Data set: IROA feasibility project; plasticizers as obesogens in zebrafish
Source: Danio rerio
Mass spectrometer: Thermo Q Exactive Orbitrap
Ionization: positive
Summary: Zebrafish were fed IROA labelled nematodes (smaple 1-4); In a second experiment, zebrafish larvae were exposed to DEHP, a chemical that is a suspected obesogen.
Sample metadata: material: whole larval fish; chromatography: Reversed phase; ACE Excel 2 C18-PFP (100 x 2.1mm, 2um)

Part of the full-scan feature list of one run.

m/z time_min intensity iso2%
125.082 0.06 1.5e5 -
140.057 0.06 3.4e5 -
138.041 0.06 1.5e5 -
85.051 0.06 1.2e5 -
146.515 0.06 1.2e5 -
154.036 0.06 1.1e5 -
103.955 0.06 3.7e5 -
155.974 0.06 2.4e5 -
246.861 0.06 1.9e5 -
121.966 0.06 1.7e5 -
105.954 0.06 1.6e5 -
156.985 0.06 1.4e5 -
359.817 0.06 1.3e5 -
160.971 0.06 9.4e4 -
96.960 0.06 2.2e5 -
165.090 0.06 1.7e5 -
130.533 0.06 1.3e5 -
119.517 0.06 9.7e4 -
72.937 0.07 3.8e5 -
147.976 0.07 3.7e5 -
122.964 0.07 3.2e5 -
185.982 0.07 2.7e5 -
168.988 0.07 2.7e5 -
79.996 0.07 2.4e5 -
91.006 0.07 2.3e5 -
132.531 0.07 2.1e5 -
70.991 0.07 2.1e5 -
92.503 0.07 2.1e5 -
113.518 0.07 2.0e5 -
100.112 0.07 1.5e5 -
142.991 0.07 1.4e5 -
125.071 0.07 1.4e5 -
96.515 0.07 1.1e5 -
92.006 0.07 1.0e5 -
119.090 0.07 8.9e4 -
116.107 0.07 8.7e4 -
130.097 0.07 6.6e4 -
157.479 0.07 3.9e5 -
145.954 0.07 3.9e5 -
163.490 0.07 3.7e5 -
153.993 0.07 3.4e5 -
82.022 0.07 3.3e5 -
114.964 0.07 3.1e5 -
193.929 0.07 3.0e5 -
234.956 0.07 2.9e5 -
326.919 0.07 2.8e5 -
102.509 0.07 2.8e5 -
78.501 0.07 2.6e5 -
157.973 0.07 2.6e5 -
119.025 0.07 2.5e5 -
226.012 0.07 2.4e5 -
86.006 0.07 2.3e5 -
136.468 0.07 2.2e5 -
86.506 0.07 2.1e5 -
201.991 0.07 2.1e5 -
119.523 0.07 2.1e5 -
143.040 0.07 2.0e5 -
88.004 0.07 2.0e5 -
289.890 0.07 1.9e5 -
129.979 0.07 1.8e5 -
117.959 0.07 1.7e5 -
147.477 0.07 1.6e5 -
138.495 0.07 1.5e5 -
196.017 0.07 1.5e5 -
108.015 0.07 1.4e5 -
72.081 0.07 1.4e5 -
160.964 0.07 1.0e5 -
312.942 0.07 7.4e4 -
96.972 0.07 6.5e4 -
126.987 0.07 5.4e4 -
177.980 0.07 5.2e4 -
130.086 0.07 5.2e4 -
392.286 0.07 4.8e4 -
130.522 0.07 3.3e5 -
156.976 0.07 8.5e4 -
128.070 0.07 7.3e4 -
118.984 0.07 6.3e4 -
149.988 0.08 1.7e5 -
195.993 0.08 1.5e5 -
167.998 0.08 1.4e5 -
128.971 0.08 1.2e5 -
85.076 0.08 1.1e5 -
129.066 0.08 9.8e4 -
116.524 0.08 7.8e4 -
190.993 0.08 4.6e4 -
126.972 0.08 1.6e5 -
169.998 0.08 1.3e5 -
75.055 0.08 9.2e4 -
226.974 0.08 8.5e4 -
128.950 0.08 7.6e4 -
125.529 0.08 6.7e4 -
125.964 0.08 6.2e4 -
115.050 0.10 9.9e4 -
172.977 0.11 8.9e4 -
84.045 0.11 7.3e4 -
101.034 0.11 9.3e4 -
93.021 0.12 6.9e4 -
161.003 0.12 6.1e4 -
116.070 0.13 8.7e4 -
190.003 0.14 6.2e4 -
113.034 0.14 8.0e4 -
86.035 0.15 6.3e4 -
161.969 0.15 1.2e5 -
101.059 0.16 7.7e4 -
87.044 0.16 7.4e4 -
163.964 0.16 5.0e4 -
94.005 0.17 2.4e5 -
96.002 0.17 8.6e4 -
148.039 0.17 7.2e4 -
115.075 0.19 8.2e4 -
186.956 0.19 1.8e5 -
114.971 0.19 5.9e4 -
74.060 0.20 3.6e5 -
102.055 0.20 9.2e4 -
88.039 0.21 1.1e5 -
200.996 0.23 8.5e4 -
100.039 0.23 1.3e5 -
152.947 0.23 5.3e4 -
118.050 0.24 5.1e4 -
119.081 0.28 1.7e5 -
127.967 0.29 6.4e4 -
90.976 0.32 1.2e5 -
120.077 0.33 7.8e4 -
116.053 0.36 2.3e5 -
157.973 0.37 9.0e4 -
177.980 0.37 5.8e4 -
90.976 0.46 1.1e5 -
83.022 0.48 2.4e5 -
90.976 0.49 1.2e5 -
88.076 0.50 1.3e5 -
141.978 0.50 8.0e4 -
167.977 0.52 6.9e4 -
98.984 0.55 2.2e5 -
193.989 0.55 6.9e4 -
125.002 0.56 3.2e5 -
97.008 0.56 2.6e5 -
198.001 0.56 1.6e5 -
161.049 0.56 1.3e5 -
152.997 0.56 1.1e5 -
138.034 0.56 1.1e5 -
174.984 0.56 1.0e5 -
172.018 0.56 9.4e4 -
106.008 0.56 7.6e4 -
116.976 0.56 7.3e4 -
199.029 0.56 6.6e4 -
201.992 0.56 6.4e4 -
166.029 0.56 6.3e4 -
134.003 0.56 5.4e4 -
171.034 0.56 5.4e4 -
124.019 0.56 5.2e4 -
116.966 0.56 5.2e4 -
134.986 0.56 1.9e5 -
78.997 0.56 1.3e5 -
144.023 0.56 7.3e4 -
184.969 0.56 7.3e4 -
207.985 0.57 9.7e4 -
79.519 0.57 3.6e5 -
149.023 0.57 7.7e4 -
179.990 0.57 8.8e4 -
141.006 0.57 6.3e4 -
215.993 0.58 2.2e5 -
255.936 0.58 1.5e5 -
231.970 0.58 1.1e5 -
114.497 0.58 9.8e4 -
208.954 0.58 8.0e4 -
170.029 0.58 7.8e4 -
84.035 0.58 7.4e4 -
181.988 0.58 6.3e4 -
117.990 0.58 5.9e4 -
187.970 0.58 5.6e4 -
136.008 0.58 3.9e5 -
111.039 0.58 3.3e5 -
97.029 0.58 2.4e5 -
88.525 0.58 2.4e5 -
108.536 0.58 1.7e5 -
72.009 0.58 1.3e5 -
156.978 0.58 1.3e5 -
98.471 0.58 1.1e5 -
212.985 0.58 1.1e5 -
124.500 0.58 1.0e5 -
115.494 0.58 8.1e4 -
271.915 0.58 7.5e4 -
261.005 0.58 6.0e4 -
123.023 0.58 5.8e4 -
218.983 0.58 3.0e5 -
223.989 0.58 2.4e5 15
97.534 0.58 2.2e5 -
142.989 0.58 2.2e5 -
139.924 0.58 1.9e5 -
99.003 0.58 1.9e5 -
233.966 0.58 1.8e5 -
147.025 0.58 1.8e5 -
217.988 0.58 1.5e5 -
139.527 0.58 1.4e5 -
94.521 0.58 1.4e5 -
140.961 0.58 1.4e5 -
257.932 0.58 1.4e5 -
118.035 0.58 1.2e5 -
145.502 0.58 1.2e5 -
260.889 0.58 1.2e5 -
147.516 0.58 1.1e5 -
219.984 0.58 1.1e5 -
70.980 0.58 1.0e5 -
234.960 0.58 1.0e5 -
140.983 0.58 9.8e4 -
211.002 0.58 9.6e4 -
80.034 0.58 9.5e4 -
160.497 0.58 9.5e4 -
167.487 0.58 9.3e4 -
299.917 0.58 8.8e4 -
215.936 0.58 8.2e4 -
136.496 0.58 8.0e4 -
104.030 0.58 7.8e4 -
150.494 0.58 7.7e4 -
103.508 0.58 7.6e4 -
210.950 0.58 7.5e4 -
115.988 0.58 7.0e4 -
93.015 0.58 6.9e4 -
193.942 0.58 6.9e4 -
287.936 0.58 6.6e4 -
119.014 0.58 6.5e4 -
165.965 0.58 6.5e4 -
273.954 0.58 6.3e4 -
125.038 0.58 5.9e4 -
158.482 0.58 4.6e4 -
104.008 0.59 3.5e5 -
84.038 0.59 3.2e5 -
285.938 0.59 3.0e5 -
123.040 0.59 3.0e5 -
238.883 0.59 2.9e5 -
257.976 0.59 2.8e5 -
256.894 0.59 2.8e5 -
142.035 0.59 2.7e5 -
70.514 0.59 2.6e5 -
71.029 0.59 2.4e5 -
304.959 0.59 2.4e5 81
100.029 0.59 2.3e5 -
133.994 0.59 2.3e5 -
92.541 0.59 2.1e5 -
114.004 0.59 2.0e5 -
134.992 0.59 1.9e5 -
258.890 0.59 1.9e5 -
232.928 0.59 1.9e5 -
97.991 0.59 1.8e5 -
155.030 0.59 1.8e5 -
240.880 0.59 1.7e5 -
243.000 0.59 1.7e5 -
89.545 0.59 1.7e5 -
243.996 0.59 1.4e5 -
346.900 0.59 1.4e5 -
101.025 0.59 1.4e5 -
348.898 0.59 1.4e5 -
307.871 0.59 1.3e5 -
187.986 0.59 1.3e5 -
154.972 0.59 1.3e5 -
133.983 0.59 1.3e5 -
170.040 0.59 1.2e5 -
308.955 0.59 1.2e5 -
200.973 0.59 1.2e5 -
106.539 0.59 1.2e5 -
165.051 0.59 1.2e5 -
242.880 0.59 1.0e5 -
187.056 0.59 1.0e5 -
136.508 0.59 9.8e4 -
146.508 0.59 9.6e4 -
132.977 0.59 9.5e4 -
260.010 0.59 8.7e4 -
92.024 0.59 8.6e4 -
242.914 0.59 8.1e4 -
128.520 0.59 8.1e4 -
220.981 0.59 7.5e4 -
350.895 0.59 7.3e4 -
301.915 0.59 7.1e4 -
203.034 0.59 6.8e4 -
131.481 0.59 6.6e4 -
164.040 0.59 6.6e4 -
259.931 0.59 6.3e4 -
223.928 0.59 6.0e4 -
313.907 0.59 5.8e4 -
152.000 0.59 5.1e4 -
281.906 0.59 3.7e5 74
214.917 0.59 3.6e5 -
267.928 0.59 3.6e5 -
91.524 0.59 3.5e5 -
208.989 0.59 3.4e5 -
95.044 0.59 3.2e5 -
144.992 0.59 3.2e5 -
82.022 0.59 3.1e5 -
146.975 0.59 2.8e5 -
185.023 0.59 2.8e5 -
108.926 0.59 2.8e5 -
120.981 0.59 2.7e5 -
147.990 0.59 2.7e5 -
114.987 0.59 2.7e5 -
88.990 0.59 2.5e5 -
84.011 0.59 2.5e5 -
127.002 0.59 2.4e5 -
198.940 0.59 2.0e5 -
238.952 0.59 2.0e5 -
180.950 0.59 1.8e5 -
297.920 0.59 1.7e5 -
90.020 0.59 1.7e5 -
88.521 0.59 1.7e5 -
169.975 0.59 1.6e5 -
74.032 0.59 1.6e5 -
166.480 0.59 1.6e5 -
173.030 0.59 1.5e5 -
124.024 0.59 1.5e5 -
92.043 0.59 1.5e5 -
305.873 0.59 1.4e5 -
126.998 0.59 1.4e5 -
159.499 0.59 1.4e5 -
110.922 0.59 1.4e5 -
182.902 0.59 1.3e5 -
112.921 0.59 1.2e5 -
344.903 0.59 1.2e5 -
102.509 0.59 1.2e5 -
303.876 0.59 1.2e5 -
237.954 0.59 1.2e5 -
240.917 0.59 1.1e5 -
123.013 0.59 1.1e5 -
325.882 0.59 1.1e5 -
236.953 0.59 1.0e5 -
321.887 0.59 1.0e5 -
79.516 0.59 9.7e4 -
190.002 0.59 9.4e4 -
146.500 0.59 8.9e4 -
171.006 0.59 8.5e4 -
137.007 0.59 8.3e4 -
100.529 0.59 8.2e4 -
154.497 0.59 8.1e4 -
189.898 0.59 7.9e4 -
127.496 0.59 7.8e4 -
258.926 0.59 7.3e4 -
168.478 0.59 6.7e4 -
147.499 0.59 6.6e4 -
126.496 0.59 6.6e4 -
104.523 0.59 6.5e4 -
209.984 0.59 6.5e4 -
106.951 0.59 6.2e4 -
89.465 0.59 6.2e4 -
204.995 0.59 5.9e4 -
216.939 0.59 5.1e4 -
201.928 0.59 3.7e5 -
81.014 0.59 3.7e5 -
124.988 0.59 3.4e5 -
240.952 0.59 2.8e5 -
94.545 0.59 2.6e5 -
102.536 0.59 2.4e5 -
138.986 0.59 2.0e5 -
147.973 0.59 1.8e5 -
210.986 0.59 1.7e5 -
141.921 0.59 1.6e5 -
239.953 0.59 1.3e5 -
135.992 0.59 1.3e5 -
163.969 0.59 1.3e5 -
151.994 0.59 1.2e5 -
92.040 0.59 1.1e5 -
163.045 0.59 1.1e5 -
133.976 0.59 1.1e5 -
140.002 0.59 1.0e5 -
323.883 0.59 1.0e5 -
80.016 0.59 9.8e4 -
236.982 0.59 9.3e4 -
148.990 0.59 9.0e4 -
93.024 0.59 8.1e4 -
118.484 0.59 7.3e4 -
102.518 0.59 7.1e4 -
117.983 0.59 6.6e4 -
310.908 0.59 6.3e4 -
95.031 0.59 6.1e4 -
109.479 0.59 5.4e4 -
151.901 0.59 5.4e4 -
117.484 0.59 5.1e4 -
182.947 0.60 1.5e5 -
123.955 0.60 1.1e5 -
185.974 0.60 1.1e5 -
184.945 0.60 8.0e4 -
139.497 0.60 7.6e4 -
130.492 0.60 7.5e4 -
267.010 0.60 1.6e5 -
74.531 0.60 1.6e5 -
191.930 0.60 7.8e4 -
187.897 0.60 7.3e4 -
193.928 0.60 6.5e4 -
86.026 0.60 6.1e4 -
311.906 0.60 5.4e4 -
213.937 0.60 5.4e4 -
85.963 0.60 5.3e4 -
104.507 0.60 5.2e4 -
265.013 0.60 2.2e5 -
254.984 0.60 1.6e5 -
256.981 0.60 1.5e5 -
177.957 0.60 1.4e5 -
258.980 0.60 9.6e4 -
126.937 0.60 9.6e4 -
269.009 0.60 7.1e4 -
146.980 0.60 6.1e4 -
186.899 0.60 4.6e4 -
107.476 0.60 4.6e4 -
